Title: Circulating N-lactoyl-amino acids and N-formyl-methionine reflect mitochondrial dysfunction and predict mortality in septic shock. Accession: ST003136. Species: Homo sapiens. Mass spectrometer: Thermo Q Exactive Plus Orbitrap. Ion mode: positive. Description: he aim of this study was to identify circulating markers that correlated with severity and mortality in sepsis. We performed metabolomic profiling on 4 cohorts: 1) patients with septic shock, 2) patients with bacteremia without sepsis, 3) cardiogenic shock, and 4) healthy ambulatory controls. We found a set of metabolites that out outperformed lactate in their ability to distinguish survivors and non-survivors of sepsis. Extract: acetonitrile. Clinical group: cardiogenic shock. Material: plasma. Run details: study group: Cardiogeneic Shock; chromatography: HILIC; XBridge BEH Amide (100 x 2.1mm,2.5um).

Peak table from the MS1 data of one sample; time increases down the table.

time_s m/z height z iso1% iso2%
346 391.980 8.1e5 - - -
346 389.973 7.2e5 - - -
346 636.945 6.8e5 - - -
346 555.986 5.9e5 - - -
346 471.976 5.7e5 - - -
346 328.035 5.6e5 - - -
346 546.955 5.5e5 - - -
346 257.143 5.2e5 - - -
346 430.103 5.2e5 - - -
346 694.024 5.2e5 - - -
346 553.980 5.1e5 - - -
346 635.982 5.0e5 - - -
346 473.983 4.9e5 - - -
346 776.989 4.6e5 - - -
346 717.984 4.5e5 - - -
346 718.948 4.0e5 - - -
346 104.979 4.0e5 - - -
346 710.961 3.9e5 - - -
346 778.033 3.6e5 - - -
346 506.476 3.3e5 - - -
346 800.951 3.2e5 - - -
346 301.035 3.1e5 - - -
346 298.025 3.0e5 - - -
346 296.060 2.7e5 - - -
346 669.959 2.5e5 - - -
346 588.478 2.4e5 - - -
346 547.477 2.0e5 - - -
347 104.987 8.7e5 - - -
347 637.989 5.2e5 - - -
347 696.030 4.9e5 - - -
347 576.499 3.8e5 - - -
347 269.049 3.5e5 - - -
347 535.496 2.8e5 - - -
347 534.974 2.6e5 - - -
347 628.478 1.8e5 - - -
348 172.980 8.9e5 - - -
348 744.477 8.4e5 - - -
348 105.028 5.9e5 - - -
348 978.003 5.2e5 - - -
348 826.480 5.1e5 - - -
348 867.481 5.0e5 - - -
348 949.484 4.5e5 2 130 -
348 269.026 4.5e5 - - -
348 616.977 4.4e5 - - -
348 896.503 4.1e5 - - -
348 186.982 4.1e5 - - -
348 664.997 4.0e5 - - -
348 761.518 4.0e5 - - -
348 739.982 3.6e5 - - -
348 833.966 3.3e5 - - -
348 187.012 2.8e5 - - -
348 751.962 2.7e5 - - -
348 858.992 2.6e5 - - -
348 657.979 2.5e5 - - -
348 978.504 2.4e5 - - -
348 797.960 2.1e5 - - -
348 874.969 2.0e5 - - -
348 505.954 2.0e5 - - -
350 691.495 8.9e5 2 44 -
350 720.015 8.6e5 2 45 -
350 896.001 8.4e5 - - -
350 350.979 8.1e5 - - -
350 75.444 8.0e5 - - -
350 104.985 3.9e5 - - -
350 698.980 2.8e5 - - -
350 679.514 2.7e5 - - -
350 606.955 2.0e5 - - -
351 907.983 1.1e6 - - -
351 878.960 8.2e5 2 62 -
351 937.003 6.1e5 2 61 -
351 582.994 5.1e5 - - -
351 272.006 4.7e5 - - -
351 575.976 4.6e5 - - -
351 78.106 4.6e5 - - -
351 587.957 4.6e5 - - -
351 891.442 3.8e5 - - -
351 989.984 3.7e5 - - -
351 244.954 3.5e5 - - -
351 87.218 3.0e5 - - -
351 780.984 2.5e5 - - -
351 973.446 2.4e5 - - -
351 838.962 2.4e5 - - -
351 792.963 2.2e5 - - -
351 564.908 1.9e5 - - -
351 108.249 1.8e5 - - -
351 286.977 1.6e5 - - -
351 925.522 1.4e5 - - -
352 485.986 1.1e6 - - -
352 418.989 1.0e6 - - -
352 703.476 1.0e6 - - -
352 926.026 9.5e5 1 27 -
352 336.986 8.8e5 - - -
352 228.022 8.5e5 - - -
352 732.497 8.3e5 2 61 -
352 785.479 7.8e5 - - -
352 802.017 7.3e5 2 67 -
352 854.999 7.2e5 2 65 -
352 919.962 7.1e5 1 28 -
352 251.137 6.5e5 - - -
352 773.499 6.3e5 2 63 -
352 960.963 6.0e5 - - -
352 638.011 5.2e5 2 46 -
352 908.482 5.2e5 - - -
352 365.105 4.8e5 - - -
352 84.556 4.6e5 - - -
352 884.021 4.4e5 - - -
352 662.975 4.0e5 - - -
352 267.110 3.5e5 - - -
352 184.980 3.3e5 - - -
352 292.976 3.3e5 - - -
352 93.667 2.8e5 - - -
352 143.154 2.7e5 - - -
352 961.466 2.6e5 - - -
352 308.990 2.6e5 - - -
352 80.948 2.5e5 - - -
352 135.003 2.2e5 - - -
352 391.997 2.1e5 - - -
352 932.444 2.0e5 - - -
352 87.749 2.0e5 - - -
352 96.329 1.6e5 - - -
353 229.155 9.3e5 - - -
353 90.977 8.4e5 - - -
353 228.992 5.7e5 - - -
353 251.983 4.3e5 - - -
353 371.020 4.2e5 - - -
353 650.995 4.0e5 - - -
353 688.959 1.8e5 - - -
353 829.005 1.3e5 - - -
354 765.061 1.1e6 - - -
354 543.013 9.4e5 - - -
354 611.013 8.2e5 - - -
354 707.019 8.1e5 - - -
354 581.993 7.7e5 - - -
354 540.991 7.1e5 - - -
354 350.984 6.7e5 - - -
354 789.022 6.6e5 - - -
354 652.015 6.1e5 - - -
354 847.064 6.1e5 - - -
354 693.017 5.8e5 - - -
354 663.995 5.3e5 - - -
354 377.028 4.2e5 - - -
354 745.997 4.1e5 1 47 -
354 459.031 4.0e5 - - -
354 734.018 3.9e5 - - -
354 929.067 3.8e5 - - -
354 78.107 3.8e5 - - -
354 816.021 3.5e5 - - -
354 541.034 3.3e5 - - -
354 757.979 3.2e5 - - -
354 123.053 3.1e5 - - -
354 186.910 3.0e5 - - -
354 187.080 2.7e5 - - -
354 908.984 2.5e5 - - -
355 662.475 9.9e5 - - -
355 570.012 8.0e5 - - -
355 186.984 7.3e5 - - -
355 500.992 7.3e5 - - -
355 207.014 6.5e5 - - -
355 871.025 6.0e5 - - -
355 269.022 5.7e5 - - -
355 441.094 5.3e5 - - -
355 716.978 4.5e5 - - -
355 499.989 3.9e5 - - -
355 593.973 3.9e5 - - -
355 634.974 3.8e5 - - -
355 253.015 3.7e5 - - -
355 187.009 3.6e5 - - -
355 523.950 2.6e5 - - -
355 101.071 2.3e5 - - -
355 520.945 1.9e5 - - -
355 490.961 1.7e5 - - -
356 580.972 4.5e5 - - -
358 282.043 7.9e5 - - -
358 128.948 7.2e5 - - -
358 128.947 3.5e5 - - -
358 304.026 3.0e5 - - -
358 610.055 2.7e5 - - -
359 187.002 9.2e5 - - -
359 232.017 8.6e5 - - -
359 106.050 7.1e5 - - -
359 340.991 7.0e5 - - -
359 399.033 6.8e5 - - -
359 364.047 6.1e5 - - -
359 396.023 6.1e5 - - -
359 257.009 6.0e5 - - -
359 481.036 5.8e5 - - -
359 104.957 5.3e5 - - -
359 478.026 5.2e5 - - -
359 563.038 5.2e5 - - -
359 422.994 4.9e5 - - -
359 110.071 4.4e5 - - -
359 551.952 2.3e5 - - -
359 745.623 1.9e5 - - -
359 686.935 1.9e5 - - -
359 246.951 1.6e5 - - -
359 642.031 1.4e5 - - -
360 133.061 5.7e5 - - -
360 337.981 3.9e5 - - -
360 446.049 3.5e5 - - -
360 560.029 3.4e5 - - -
360 505.036 3.3e5 - - -
360 423.033 2.9e5 - - -
360 510.951 2.8e5 - - -
360 645.041 2.7e5 - - -
360 444.098 2.3e5 - - -
360 586.999 2.1e5 - - -
360 364.991 2.0e5 - - -
360 604.933 1.4e5 - - -
360 269.039 1.3e5 - - -
361 341.031 7.8e5 - - -
361 155.043 7.7e5 - - -
361 259.027 6.7e5 - - -
361 296.066 5.7e5 - - -
361 414.108 3.4e5 - - -
361 281.009 2.4e5 - - -
361 528.052 2.3e5 - - -
361 587.040 2.2e5 - - -
362 832.899 9.8e5 - - -
362 261.045 9.0e5 - - -
362 574.910 6.8e5 - - -
362 109.026 3.6e5 - - -
362 498.970 2.9e5 - - -
362 332.106 2.5e5 - - -
362 474.000 2.0e5 - - -
362 184.073 1.7e5 - - -
363 217.082 7.1e5 - - -
363 239.064 6.1e5 - - -
363 728.914 5.2e5 - - -
363 283.027 4.0e5 - - -
363 178.009 1.7e5 - - -
363 116.071 1.5e5 - - -
363 99.055 1.1e5 - - -
365 318.900 2.7e5 - - -
365 226.999 2.7e5 - - -
365 788.076 2.6e5 - - -
365 331.111 2.6e5 - - -
365 575.412 2.3e5 - - -
365 774.857 1.8e5 - - -
365 459.948 1.7e5 - - -
366 148.060 9.1e5 - - -
366 296.009 9.0e5 - - -
366 460.065 7.9e5 - - -
366 624.071 7.3e5 1 26 -
366 140.068 5.7e5 - - -
366 791.898 4.9e5 - - -
366 253.999 4.8e5 - - -
366 466.076 3.5e5 - - -
366 402.023 3.5e5 - - -
366 706.073 3.4e5 - - -
366 125.071 2.8e5 - - -
366 484.026 2.8e5 - - -
366 336.051 2.5e5 - - -
366 680.874 2.4e5 - - -
366 710.396 1.9e5 - - -
366 106.971 1.6e5 - - -
366 552.499 1.6e5 - - -
367 302.070 8.7e5 - - -
367 384.072 8.6e5 - - -
367 542.068 7.5e5 - - -
367 159.076 6.8e5 - - -
367 124.087 6.6e5 - - -
367 128.960 4.0e5 - - -
367 545.889 3.9e5 - - -
367 630.081 2.7e5 - - -
367 648.032 2.1e5 - - -
367 856.861 2.0e5 - - -
367 463.886 1.9e5 - - -
367 692.854 1.7e5 - - -
367 967.884 1.7e5 - - -
367 462.903 1.3e5 - - -
368 128.958 1.1e6 - - -
368 128.948 9.6e5 - - -
368 492.907 9.1e5 - - -
368 615.912 7.4e5 - - -
368 504.888 6.8e5 - - -
368 709.894 5.6e5 - - -
368 627.892 4.7e5 - - -
368 548.079 3.7e5 - - -
368 123.042 2.7e5 - - -
368 129.002 2.6e5 - - -
368 598.871 2.6e5 - - -
368 428.124 2.5e5 - - -
368 762.878 2.2e5 - - -
368 493.409 1.9e5 - - -
368 651.852 1.9e5 - - -
368 751.398 1.9e5 - - -
368 252.953 1.8e5 - - -
369 750.896 9.4e5 - - -
369 697.915 8.4e5 - - -
369 645.434 4.3e5 - - -
369 715.957 4.0e5 - - -
369 268.850 3.8e5 - - -
369 624.930 3.7e5 - - -
369 226.976 3.5e5 - - -
369 294.938 3.4e5 - - -
369 739.417 3.1e5 - - -
369 439.925 3.1e5 - - -
369 292.976 2.7e5 - - -
369 844.880 2.3e5 - - -
369 128.905 2.2e5 - - -
369 459.921 1.9e5 - - -
369 128.969 1.5e5 - - -
370 268.949 3.0e5 - - -
370 554.999 2.7e5 - - -
370 996.905 2.7e5 - - -
370 128.937 1.8e5 - - -
371 767.937 1.0e6 2 47 -
371 130.958 8.3e5 - - -
371 87.977 7.7e5 - - -
371 779.918 7.2e5 - - -
371 460.924 5.2e5 - - -
371 269.146 4.1e5 - - -
371 399.927 3.4e5 - - -
371 821.420 3.3e5 - - -
371 885.882 3.1e5 - - -
371 541.951 3.0e5 - - -
371 104.977 2.9e5 - - -
371 868.956 2.4e5 - - -
371 903.424 2.3e5 - - -
371 706.932 2.3e5 - - -
371 268.936 2.1e5 - - -
371 434.984 2.0e5 - - -
371 688.959 1.4e5 - - -
373 878.961 1.0e6 2 53 -
373 849.940 9.7e5 - - -
373 837.960 9.5e5 2 60 -
373 586.891 8.8e5 - - -
373 656.913 8.5e5 - - -
373 820.919 8.4e5 - - -
373 907.983 7.7e5 - - -
373 738.916 7.4e5 - - -
373 592.452 7.4e5 - - -
373 510.449 7.3e5 - - -
373 715.457 6.7e5 - - -
373 943.924 6.1e5 2 67 -
373 855.001 6.1e5 - - -
373 931.942 6.0e5 2 70 -
373 756.458 5.9e5 2 69 -
373 797.459 5.7e5 - - -
373 984.925 5.3e5 - - -
373 78.106 4.9e5 - - -
373 742.967 4.9e5 - - -
373 826.481 4.7e5 2 58 -
373 582.994 4.1e5 - - -
373 955.903 3.4e5 2 63 -
373 809.440 3.3e5 - - -
373 908.483 3.1e5 - - -
373 436.012 2.7e5 - - -
373 360.946 2.6e5 - - -
373 169.980 2.5e5 - - -
373 974.924 2.3e5 - - -
373 481.428 2.2e5 - - -
373 722.942 2.1e5 - - -
373 481.915 2.1e5 - - -
373 442.950 1.9e5 - - -
373 937.503 1.7e5 - - -
373 788.934 1.7e5 - - -
374 704.953 1.1e6 - - -
374 813.998 9.6e5 - - -
374 744.477 9.6e5 - - -
374 128.958 9.5e5 - - -
374 498.468 9.1e5 - - -
374 660.964 8.7e5 - - -
374 786.954 8.0e5 - - -
374 128.949 7.9e5 - - -
374 785.479 7.6e5 - - -
374 551.451 7.5e5 2 41 -
374 633.454 7.3e5 - - -
374 518.966 7.1e5 - - -
374 75.444 6.9e5 - - -
374 861.921 6.4e5 - - -
374 960.964 6.3e5 2 75 -
374 638.011 6.1e5 - - -
374 720.015 6.0e5 - - -
374 802.018 5.3e5 - - -
374 920.465 5.0e5 - - -
374 727.437 4.6e5 2 137 -
374 773.499 4.6e5 - - -
374 896.002 4.5e5 - - -
374 884.021 4.5e5 - - -
374 563.431 4.5e5 - - -
374 268.971 4.3e5 - - -
374 850.440 3.8e5 - - -
374 84.556 3.7e5 - - -
374 522.430 3.7e5 2 43 -
374 657.414 3.3e5 - - -
374 486.488 3.2e5 - - -
374 542.927 3.1e5 - - -
374 989.983 3.1e5 - - -
374 950.960 3.0e5 - - -
374 766.928 2.9e5 - - -
374 780.420 2.7e5 - - -
374 664.997 2.4e5 - - -
374 123.003 2.3e5 - - -
374 862.421 2.2e5 - - -
374 747.001 1.6e5 - - -
374 80.769 1.4e5 - - -
374 89.880 1.2e5 - - -
375 674.455 8.6e5 - - -
375 270.977 7.1e5 - - -
